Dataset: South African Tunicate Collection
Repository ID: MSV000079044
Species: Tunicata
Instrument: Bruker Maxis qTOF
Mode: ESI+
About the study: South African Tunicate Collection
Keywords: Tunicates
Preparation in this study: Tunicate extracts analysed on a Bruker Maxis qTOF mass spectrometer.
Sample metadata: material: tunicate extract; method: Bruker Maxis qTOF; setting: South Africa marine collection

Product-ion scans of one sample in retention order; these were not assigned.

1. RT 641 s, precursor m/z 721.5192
strong (>30%): 184.0739 721.5244
medium (5-30%): 149.0636 152.0561 181.1024 185.0788 222.1488 243.0637 259.2525 266.1444 272.2624 274.2533 294.1875 294.2874 300.2458 305.1106 333.1640 337.1013 364.2470 407.1486 456.7661 546.4876 577.5121 607.3286 658.4307 685.4385 685.4951 708.5427 717.4593 718.6912 719.4752 719.6191
weak (<5%): 231.2113 466.3026 717.5336 719.3684

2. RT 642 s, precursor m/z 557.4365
strong (>30%): 557.4366
medium (5-30%): 157.0695 271.2833 283.2593 301.1425 399.3118 400.3193 528.3509 554.5516 555.5571 555.7835
weak (<5%): 333.1704 539.5204 554.4790 555.4547

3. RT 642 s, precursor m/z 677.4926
strong (>30%): 677.4956
medium (5-30%): 152.0603 164.9245 167.1049 181.1665 191.0689 215.0693 221.0794 233.0759 237.0764 239.0905 257.1097 268.1578 274.1457 279.0835 337.0997 365.1317 674.4537 675.4714
weak (<5%): 123.1181 165.0942 175.0749 179.0686 189.0939 193.0853 209.1072 237.1598 240.0962 335.2582 338.1140 357.1811 361.2385 580.3882 591.4078 617.4369 675.5866

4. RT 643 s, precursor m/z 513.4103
strong (>30%): 513.4122
medium (5-30%): 511.3575
weak (<5%): 174.1291 184.0746 190.1765 251.1763 261.1387 361.7662 377.3193 510.8358 511.2523 511.3900

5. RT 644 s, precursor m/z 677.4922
strong (>30%): 677.4938
medium (5-30%): 159.0822 193.0880 257.1039 294.1322 577.5500 674.4565 675.4637
weak (<5%): 147.0806 165.1134 194.0874 211.0956 219.0647 220.1289 233.0778 237.0746 239.0932 252.1415 258.1167 266.1472 268.1598 336.2200 337.1043 391.2860 417.2944 421.2610 422.2606 445.2440 477.3213 503.3262 525.5563 551.3520 581.2792 592.3888 594.4646 619.4078

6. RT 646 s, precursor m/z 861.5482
strong (>30%): 415.1753 471.2388 527.3005 693.3624 749.4255
medium (5-30%): 163.1104 184.0744 219.1763 267.1246 332.1845 416.1791 417.1775 472.2396 473.2379 528.3022 529.3064 563.2272 564.2436 581.2398 582.2436 583.3642 619.2855 637.2989 638.3056 675.3494 676.3559 694.3596 695.3602 731.4164 732.4147 750.4315 751.4273 800.5261 801.5265 805.4908 861.5474

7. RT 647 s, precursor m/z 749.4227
strong (>30%): 149.0596 163.1116 184.0730 316.1617 335.1669 337.1085 415.1706
medium (5-30%): 132.9312 150.0676 162.0686 168.0867 177.0939 185.0490 185.0808 186.0854 249.1047 251.0917 267.1192 326.2756 347.1971 359.3151 362.2722 394.3408 408.2296 416.1756 471.2413 472.2408 527.3007 528.2957 581.2280 695.4792 745.6040 746.5197 747.1883 747.5137 747.6031

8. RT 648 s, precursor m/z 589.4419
strong (>30%): 589.4431
medium (5-30%): 587.5310
weak (<5%): 58.9397 91.0540 112.0472 125.0536 139.0866 156.0798 157.1193 171.1051 175.0357 177.0566 186.0890 199.0908 211.0595 215.0867 247.8339 307.1177 311.2571 338.1670 348.1690 367.1398 371.3499 378.2026 399.2732 419.2383 441.3279 463.3021 464.3095 479.2603 480.2584 481.2821 491.4244 518.4492 533.3617 573.4897

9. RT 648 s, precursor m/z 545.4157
strong (>30%): 545.4193
medium (5-30%): 419.2761
weak (<5%): 228.1408 293.1449 294.1439 305.2991 333.1659 337.1077 347.1863 365.3155 409.7973 418.2646 420.2763 467.8035 542.4232 543.8134

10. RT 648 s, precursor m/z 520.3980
strong (>30%): 520.4000
medium (5-30%): 105.0663 108.0802 123.1196 133.1042 135.1222 145.1056 149.0984 163.1118 190.1230 191.1084 209.1185 210.1188 210.1861 219.1013 232.1339 250.1454 271.1525 278.1367 296.1505 297.1523 363.2809 399.2615 517.3872
weak (<5%): 150.1036 251.1550 279.1439 408.2763 517.5439 518.3697

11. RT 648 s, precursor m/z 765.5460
strong (>30%): 184.0749 765.5469
medium (5-30%): 104.1051 108.0844 124.9999 130.1622 132.1007 143.0850 168.0778 178.1092 181.0675 183.9963 334.1623 335.1685 421.2522 427.2248 508.3387 577.5257 582.4550 693.5067 705.5557 748.5260 761.5133 761.5868 762.5013 762.6204 763.4142 763.5026 763.6169
weak (<5%): 381.3402 408.2361 708.5007 730.5328

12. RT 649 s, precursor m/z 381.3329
strong (>30%): 381.3340
medium (5-30%): 152.0547 157.1013 183.1113 197.1412 211.1485 225.1658 226.1688 239.1758 253.1913 362.3300 365.3179 366.3207 379.3037
weak (<5%): 97.1016 159.1203 169.1320 173.1359 184.1271 185.1288 229.1615 231.1778 243.1739 252.1910 323.2652 345.7870 358.8217 379.1974 379.2571

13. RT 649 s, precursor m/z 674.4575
strong (>30%): 268.1559 287.1458 293.1765 294.1360 335.2258 672.5400 674.4576
medium (5-30%): 131.0873 152.0794 155.0732 163.1154 183.1019 184.0746 186.0871 199.0926 208.1324 215.1301 250.1513 251.0930 266.1454 294.1696 295.1387 303.1422 337.1107 361.2331 391.2892 418.3008 421.2637 477.3122 529.3654 577.5934 654.5120 654.6443 655.5099 656.5193 671.4553

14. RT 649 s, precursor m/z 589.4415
strong (>30%): 589.4448
medium (5-30%): 156.0771 479.2654 587.5294
weak (<5%): 107.0500 111.0431 127.0380 147.0438 165.0553 165.0932 186.0871 187.2315 193.0495 199.0940 207.1772 211.0587 212.0620 243.1204 247.8275 279.1540 287.1554 299.1442 337.1571 367.1361 377.2040 391.2181 391.2779 419.2391 463.2972 479.3073 505.4489 519.4500 531.3724 533.3638 587.4183 587.4729

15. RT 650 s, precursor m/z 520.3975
strong (>30%): 250.1463 520.3989
medium (5-30%): 121.0628 145.0972 149.0975 149.1375 190.1269 191.1063 208.0637 213.0817 219.1041 233.1390 251.1431 267.0501 271.1542 271.1804 278.1417 296.1468 352.3155 397.3000 408.2548 501.3870 504.0923 517.3771 518.3572 518.5509
weak (<5%): 208.1368 517.5535

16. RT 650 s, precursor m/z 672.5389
strong (>30%): 205.0886 251.0914 269.1011 293.1724 325.1645 326.1698 529.3720 655.5005 672.5387
medium (5-30%): 121.0642 135.0863 147.0781 149.0588 165.0896 184.0761 187.0791 215.0677 223.1404 230.1254 250.1478 252.0882 267.1801 270.1008 274.1755 276.1297 335.2191 361.2276 421.3642 438.2974 477.3174 509.0025 530.3812 591.4365 669.4301 669.4898 670.3728

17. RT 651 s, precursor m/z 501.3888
strong (>30%): 501.3901
medium (5-30%): 136.0647 152.0600 167.0343 184.0756 280.9539 281.0373 361.2855 365.3225 375.2512 411.8085 468.4212 493.3890 498.3640 498.8139 499.4071
weak (<5%): 461.2627

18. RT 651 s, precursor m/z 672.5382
strong (>30%): 133.0863 186.0872 205.0854 208.1322 237.1144 250.1442 269.1046 270.1032 293.1763 294.1345 325.1656 326.1558 335.2218 336.2234 423.2310 429.7449 456.2880 497.3148 529.3708 610.4719 656.5056 669.3101 669.4844 670.4755 672.5423
medium (5-30%): 181.0547 187.0768 237.2262 253.1656 263.0444 269.0357 275.2297 321.2257 323.1754 382.2151 512.3723

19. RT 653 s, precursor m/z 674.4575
strong (>30%): 184.0727 237.1158 529.3734 672.5427 674.4559
medium (5-30%): 121.0626 165.0857 168.0730 170.0931 177.1158 194.1237 208.1320 238.1128 247.2003 250.1425 251.1423 267.1677 280.2555 293.1784 322.2039 335.2296 365.1361 413.2726 422.2579 530.3784 551.3604 578.4625 595.4789 611.4823 655.4921 671.5458 672.4149 672.4814

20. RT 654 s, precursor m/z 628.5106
strong (>30%): 142.0608 149.0758 150.0754 359.2119 485.3469 507.3406 594.4243 595.4301 611.4895 612.4800 625.4102 625.4520 626.4465 628.5155
medium (5-30%): 135.0884 247.2121 257.0718 281.1428 341.3750 361.2119 365.1341 411.2704 610.6182 624.6299

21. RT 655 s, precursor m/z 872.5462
strong (>30%): 872.5519
medium (5-30%): 184.0734 255.1953 326.1763 327.1862 328.1971 336.2896 349.1782 354.1660 372.1812 373.1826 390.1958 391.1956 409.2138 423.2522 432.2063 465.2582 526.3140 531.2989 594.2805 600.4189 605.3970 606.4219 621.4744 700.4069 752.5092 753.5191 754.4888 754.5583 760.4184 812.5346 813.5606 814.5756 868.6276
weak (<5%): 266.1468 641.3916

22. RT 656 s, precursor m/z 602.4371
strong (>30%): 207.0654 225.0770 433.2562 545.3813 602.4393
medium (5-30%): 133.0665 161.0599 179.0713 189.0551 197.0820 208.0697 226.0793 281.1378 299.1486 321.1300 381.1476 411.2729 434.2594 488.2980 490.3156 491.3183 493.2767 546.3864 600.4225
weak (<5%): 151.0735 165.0565 180.0764 360.1810 376.1764 377.1909 378.1885 489.3141 494.2817 523.3981 599.5901 600.5941

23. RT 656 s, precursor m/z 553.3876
strong (>30%): 551.5293 553.3887
medium (5-30%): 311.3043
weak (<5%): 95.0896 152.0553 165.0829 181.0327 287.1482 312.2981 496.2461 535.5076 537.4164 543.4606 550.6395 551.3569 551.4386

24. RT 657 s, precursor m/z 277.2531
strong (>30%): 277.2526
medium (5-30%): 136.0838 137.0967 139.1218 149.0251 234.2189 254.0668 256.0618 275.2361

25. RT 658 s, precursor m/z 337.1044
strong (>30%): 337.1046
medium (5-30%): 314.2940 321.3108 335.1862 335.2621
weak (<5%): 135.1152 252.2268 254.8712 267.1116 293.1797 335.3023

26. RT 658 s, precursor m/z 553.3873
strong (>30%): 551.5274 553.3892
medium (5-30%): 550.6260 551.3716 551.4418
weak (<5%): 142.9377 177.0623 194.0481 270.2759 311.2888 330.2968 355.3225 356.0731 357.3274 534.4535 550.4022 551.6274

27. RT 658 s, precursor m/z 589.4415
strong (>30%): 589.4448
medium (5-30%): 310.3112 334.2757 337.1617 463.3041 554.5415 586.3705 587.4250 587.5276
weak (<5%): 156.0752 182.0856 250.1838 283.1219 394.3332 398.3599 405.2181 406.1855 419.3841 503.3430 518.4501 533.3809 570.4868 586.4378 586.5666 586.6218 587.3658 587.6135

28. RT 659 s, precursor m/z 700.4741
strong (>30%): 700.4772
medium (5-30%): 228.1369 256.1325 274.1419 292.1560 302.1386 320.1485 528.3299 588.3474 640.4509
weak (<5%): 122.0956 150.0875 155.0322 173.0639 184.0749 185.0742 229.1209 246.1515 247.1352 257.1398 261.1143 293.1645 303.1542 311.2513 321.1541 322.1537 416.2109 476.2250 529.3354 530.3345 584.3926 589.3544 641.4606 642.4576 642.5332 697.6383

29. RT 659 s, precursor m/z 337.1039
strong (>30%): 337.1059
medium (5-30%): 335.3287
weak (<5%): 67.0932 112.1180 133.0827 170.1555 183.0667 224.1348 237.1867 293.1736 303.2955 319.2885 321.2659 335.1799 335.2181 335.2636 335.2958

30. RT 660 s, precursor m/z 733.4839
strong (>30%): 561.3414 733.4849
medium (5-30%): 152.0607 153.0649 184.0741 235.1041 256.1301 279.0850 280.0915 311.2538 320.1484 337.1084 378.2697 389.2455 394.2107 413.2531 449.2126 450.2291 506.3391 562.3425 563.3459 579.5559 595.4661 596.4835 605.4683 618.4029 621.3464 622.3812 673.4637 675.4528 729.3989 730.5325 730.6090 731.4938 731.5582 731.5957

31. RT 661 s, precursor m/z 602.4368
strong (>30%): 602.4378
medium (5-30%): 179.0705 225.0743 304.1211 337.1945 411.2792 416.2356 433.2601 434.2640 489.3020 490.3147 493.2855 545.3856 581.5693 582.5826 599.5913 600.4268 600.5858
weak (<5%): 124.0840 207.0727 209.0793 282.1450 321.1285 322.1386 377.1738 381.1507 458.0589 466.2935 488.2928 491.3130 523.4006 547.3927 548.3974 599.4135 599.4595 599.5056

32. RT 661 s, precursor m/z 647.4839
strong (>30%): 647.4868
medium (5-30%): 171.0641 171.0962 285.2333 311.2417 337.1029 386.1575 411.2738 631.5530 645.4138

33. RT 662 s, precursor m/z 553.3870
strong (>30%): 551.3802 551.5276 553.3906
medium (5-30%): 184.0960 283.2740 327.2768 331.3152 369.3293 411.3244 467.8082 481.4280 514.3690 550.3472 550.4149 550.6223 551.4447 551.6355

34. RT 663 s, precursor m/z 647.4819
strong (>30%): 647.4846
medium (5-30%): 202.1129 230.1249 247.8463 261.1515 337.1041 346.2667 628.5709 645.4926
weak (<5%): 135.1174 391.2212 644.4662 645.6098

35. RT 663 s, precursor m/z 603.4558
strong (>30%): 603.4591
medium (5-30%): 105.0684 225.0795 240.1487 360.1723 376.1715 488.3023 489.3150 490.3068 519.3571 600.4316 600.5936 601.4435 601.5984
weak (<5%): 130.1559 337.1707 463.3164 493.2697 582.5719

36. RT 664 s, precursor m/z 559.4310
strong (>30%): 559.4312
medium (5-30%): 211.1261 216.1930 320.3188 425.3765 533.4833 556.4518 557.3813 557.4284
weak (<5%): 397.3613 479.4366 540.4722 541.5451

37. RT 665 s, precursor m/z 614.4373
strong (>30%): 502.3141 614.4401
medium (5-30%): 372.1803 390.1908 503.3150
weak (<5%): 107.0796 139.1525 205.1926 212.1643 221.0366 288.2701 299.8189 300.2047 313.9031 316.1179 337.1015 373.1927 374.1985 374.3616 391.1973 393.2168 425.3073 428.2470 446.2511 477.8615 501.6061 504.3127 594.5878 595.5960 597.5911 611.4218 611.6088 612.5092 612.5690

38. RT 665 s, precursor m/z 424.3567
strong (>30%): 424.3583
medium (5-30%): 105.0696 105.0939 121.0672 142.9410 181.0516 327.7451 343.2919 352.7002 408.1849 421.2036
weak (<5%): 320.2915 332.2997

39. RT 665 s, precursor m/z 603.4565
strong (>30%): 603.4621
medium (5-30%): 109.1021 156.0742 177.0888 185.0798 213.0088 225.0803 265.1394 336.3118 359.3369 433.2632 519.3508 581.5776 582.5751 599.5850 600.3810 600.5856 601.4162 601.4580 601.6173 601.8503
weak (<5%): 477.3071 601.5704

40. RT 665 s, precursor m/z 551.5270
strong (>30%): 551.5320
medium (5-30%): 123.1153 142.9424 171.0905 173.0959 197.1397 270.2862 282.2863 298.2987 300.2888 313.2904 329.2152 369.2057 371.1012 383.2636 467.7926 549.0342 549.4148 549.5161
weak (<5%): 107.0566 355.3111 485.8218 503.8342 532.5303 549.3401
